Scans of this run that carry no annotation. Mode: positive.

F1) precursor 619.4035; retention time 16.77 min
<peaks>
619.4031 100
</peaks>

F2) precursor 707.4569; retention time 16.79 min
<peaks>
291.2010 6
309.2100 5
373.1727 4
615.3958 8
707.4561 100
</peaks>

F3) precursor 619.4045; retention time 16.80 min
<peaks>
619.4047 100
</peaks>

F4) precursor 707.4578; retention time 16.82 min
<peaks>
309.2095 6
323.2595 5
373.1727 6
615.3951 10
707.4559 100
</peaks>

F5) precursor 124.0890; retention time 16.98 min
<peaks>
83.0603 4
122.0971 14
124.0873 100
</peaks>

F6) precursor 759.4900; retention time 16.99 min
<peaks>
184.0738 8
621.4127 10
622.4182 6
759.4869 100
</peaks>

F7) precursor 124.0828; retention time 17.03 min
<peaks>
83.0596 22
122.0963 100
</peaks>

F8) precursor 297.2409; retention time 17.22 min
<peaks>
74.0964 30
297.2408 100
</peaks>

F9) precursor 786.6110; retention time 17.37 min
<peaks>
86.0960 13
124.9995 11
184.0730 100
185.0762 5
</peaks>

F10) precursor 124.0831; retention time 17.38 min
<peaks>
83.0606 31
122.0963 100
</peaks>

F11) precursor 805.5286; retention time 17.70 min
<peaks>
169.0764 2
625.5164 1
749.5080 2
805.5283 100
</peaks>

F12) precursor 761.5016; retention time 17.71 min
<peaks>
184.0746 1
761.5017 100
</peaks>

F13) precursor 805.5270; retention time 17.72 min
<peaks>
625.5172 1
749.5106 2
805.5279 100
</peaks>

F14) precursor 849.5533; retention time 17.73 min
<peaks>
551.3040 1
849.5539 100
</peaks>

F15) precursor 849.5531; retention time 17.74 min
<peaks>
849.5535 100
</peaks>

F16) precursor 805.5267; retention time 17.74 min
<peaks>
86.0959 1
146.9814 2
749.5085 2
805.5275 100
</peaks>

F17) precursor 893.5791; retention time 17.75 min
<peaks>
595.3329 2
621.4146 4
893.5812 100
</peaks>

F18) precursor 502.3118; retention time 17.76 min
<peaks>
89.0599 2
502.3112 100
</peaks>

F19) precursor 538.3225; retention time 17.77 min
<peaks>
227.2015 7
502.8122 6
538.3212 100
</peaks>

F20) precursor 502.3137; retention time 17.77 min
<peaks>
501.3378 3
502.3107 100
502.8118 49
</peaks>

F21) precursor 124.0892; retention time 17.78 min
<peaks>
83.0603 5
122.0965 13
124.0868 100
</peaks>

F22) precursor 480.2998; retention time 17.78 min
<peaks>
480.2981 100
480.7996 48
</peaks>

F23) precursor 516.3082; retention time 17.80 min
<peaks>
227.2007 6
516.3082 100
</peaks>

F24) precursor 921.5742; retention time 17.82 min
<peaks>
921.5732 100
</peaks>

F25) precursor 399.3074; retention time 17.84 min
<peaks>
311.2946 12
399.3073 100
</peaks>

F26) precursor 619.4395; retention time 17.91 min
<peaks>
379.1895 12
619.4389 100
</peaks>

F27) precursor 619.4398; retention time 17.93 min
<peaks>
379.1890 6
619.4401 100
</peaks>

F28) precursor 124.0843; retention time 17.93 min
<peaks>
83.0605 4
122.0968 17
124.0872 100
</peaks>

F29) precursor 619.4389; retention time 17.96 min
<peaks>
379.1901 11
619.4388 100
</peaks>

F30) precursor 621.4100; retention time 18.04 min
<peaks>
62.9819 1
379.1888 3
619.4398 12
621.4142 100
</peaks>

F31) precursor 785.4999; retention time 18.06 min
<peaks>
86.0959 14
124.9995 11
184.0733 100
185.0767 5
</peaks>

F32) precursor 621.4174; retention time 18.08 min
<peaks>
379.1876 4
619.4373 13
621.4112 100
</peaks>

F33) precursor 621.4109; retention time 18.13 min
<peaks>
379.1887 2
380.1927 1
619.4387 11
621.4132 100
</peaks>

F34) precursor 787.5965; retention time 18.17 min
<peaks>
86.0962 14
124.9999 13
184.0734 100
185.0770 6
</peaks>

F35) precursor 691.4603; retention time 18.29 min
<peaks>
621.4128 24
622.4186 12
623.4186 5
691.4606 100
</peaks>

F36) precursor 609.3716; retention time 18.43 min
<peaks>
215.1279 3
609.3719 100
</peaks>

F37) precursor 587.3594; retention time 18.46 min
<peaks>
215.1290 2
587.3594 100
</peaks>

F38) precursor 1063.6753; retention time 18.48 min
<peaks>
765.4240 4
1063.6753 100
</peaks>

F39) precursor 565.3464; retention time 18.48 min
<peaks>
226.9518 3
337.2369 6
565.3461 100
</peaks>

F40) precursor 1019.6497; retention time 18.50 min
<peaks>
1019.6504 100
</peaks>

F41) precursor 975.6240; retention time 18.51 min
<peaks>
975.6242 100
</peaks>

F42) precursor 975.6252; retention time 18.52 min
<peaks>
975.6243 100
</peaks>

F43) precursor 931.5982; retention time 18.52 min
<peaks>
931.5963 100
</peaks>

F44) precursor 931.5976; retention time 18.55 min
<peaks>
931.5978 100
</peaks>

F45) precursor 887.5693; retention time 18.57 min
<peaks>
281.2483 5
887.5696 100
</peaks>

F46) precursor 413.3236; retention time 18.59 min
<peaks>
81.0699 5
95.0861 6
105.0698 6
395.3680 15
396.3708 5
413.3239 100
</peaks>

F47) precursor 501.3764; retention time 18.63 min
<peaks>
501.3407 5
501.3754 100
</peaks>

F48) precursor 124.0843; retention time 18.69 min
<peaks>
79.0533 2
83.0598 6
122.0964 14
124.0865 100
</peaks>

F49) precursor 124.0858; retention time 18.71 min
<peaks>
83.0603 4
122.0963 15
124.0868 100
</peaks>

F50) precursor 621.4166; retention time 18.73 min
<peaks>
379.1897 3
619.4344 2
621.4120 100
</peaks>

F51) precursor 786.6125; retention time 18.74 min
<peaks>
86.0963 14
124.9998 11
184.0733 100
185.0769 5
</peaks>

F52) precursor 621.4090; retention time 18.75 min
<peaks>
379.1892 4
619.4360 2
621.4120 100
</peaks>

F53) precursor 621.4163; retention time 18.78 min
<peaks>
379.1889 3
619.4378 2
621.4119 100
</peaks>

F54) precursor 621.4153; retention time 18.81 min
<peaks>
62.9813 1
379.1880 3
619.4379 2
621.4117 100
</peaks>

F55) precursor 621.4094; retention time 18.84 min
<peaks>
379.1877 3
619.4381 1
621.4114 100
</peaks>

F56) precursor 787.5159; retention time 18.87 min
<peaks>
86.0958 14
124.9996 13
184.0730 100
185.0764 5
787.5152 34
</peaks>

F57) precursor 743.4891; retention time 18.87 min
<peaks>
743.4893 100
</peaks>

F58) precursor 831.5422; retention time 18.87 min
<peaks>
831.5409 100
</peaks>

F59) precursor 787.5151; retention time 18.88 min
<peaks>
86.0960 13
124.9994 11
184.0731 100
185.0763 7
787.5154 63
</peaks>

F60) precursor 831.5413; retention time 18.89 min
<peaks>
551.3014 1
831.5412 100
</peaks>

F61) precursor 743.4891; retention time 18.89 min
<peaks>
743.4896 100
</peaks>

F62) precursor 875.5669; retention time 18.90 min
<peaks>
595.3298 1
667.3519 1
875.5681 100
</peaks>

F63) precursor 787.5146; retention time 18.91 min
<peaks>
86.0960 12
124.9996 13
184.0733 100
185.0764 6
787.5154 99
</peaks>

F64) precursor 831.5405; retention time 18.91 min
<peaks>
551.2991 1
831.5404 100
</peaks>

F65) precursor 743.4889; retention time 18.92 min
<peaks>
743.4887 100
</peaks>

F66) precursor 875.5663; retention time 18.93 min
<peaks>
595.3281 1
808.5798 1
875.5651 100
</peaks>

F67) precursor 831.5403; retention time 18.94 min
<peaks>
551.2996 1
831.5413 100
</peaks>

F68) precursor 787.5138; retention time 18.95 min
<peaks>
86.0958 14
124.9994 14
184.0730 100
185.0762 5
787.5142 56
</peaks>

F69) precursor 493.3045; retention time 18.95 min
<peaks>
307.2621 2
493.3045 100
</peaks>

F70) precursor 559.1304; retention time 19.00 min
<peaks>
67.0538 5
81.0695 6
95.0857 10
97.1012 4
109.1003 4
111.1166 6
123.1173 5
557.3450 5
559.1299 100
</peaks>

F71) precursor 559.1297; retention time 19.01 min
<peaks>
67.0539 4
69.0690 4
81.0692 8
95.0854 12
97.1006 7
109.1004 5
111.1165 4
123.1163 5
243.2328 4
557.3463 8
559.1295 100
</peaks>

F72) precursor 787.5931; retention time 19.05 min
<peaks>
86.0960 15
124.9994 13
184.0729 100
185.0764 6
</peaks>

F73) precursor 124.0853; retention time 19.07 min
<peaks>
83.0602 5
122.0961 13
124.0867 100
</peaks>

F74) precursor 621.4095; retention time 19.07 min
<peaks>
62.9815 1
379.1887 3
619.4337 2
621.4111 100
</peaks>

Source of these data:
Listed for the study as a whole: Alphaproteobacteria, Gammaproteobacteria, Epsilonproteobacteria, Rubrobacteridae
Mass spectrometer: maXis
Study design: Sixty difficult-to-grow marine and terrestrial bacterial strains from four phyla were cultivated and their intracellular metabolomes profiled by LC-MS/MS. The aim was to compare metabolic potential across strains and phyla and pre-select promising producers of novel natural products. The design has one extract per strain and no treatment groups.
Sample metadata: material: bacterial cells; method: C18 reversed phase, positive ESI, maXis QToF; extract: acetone extract of biomass
Data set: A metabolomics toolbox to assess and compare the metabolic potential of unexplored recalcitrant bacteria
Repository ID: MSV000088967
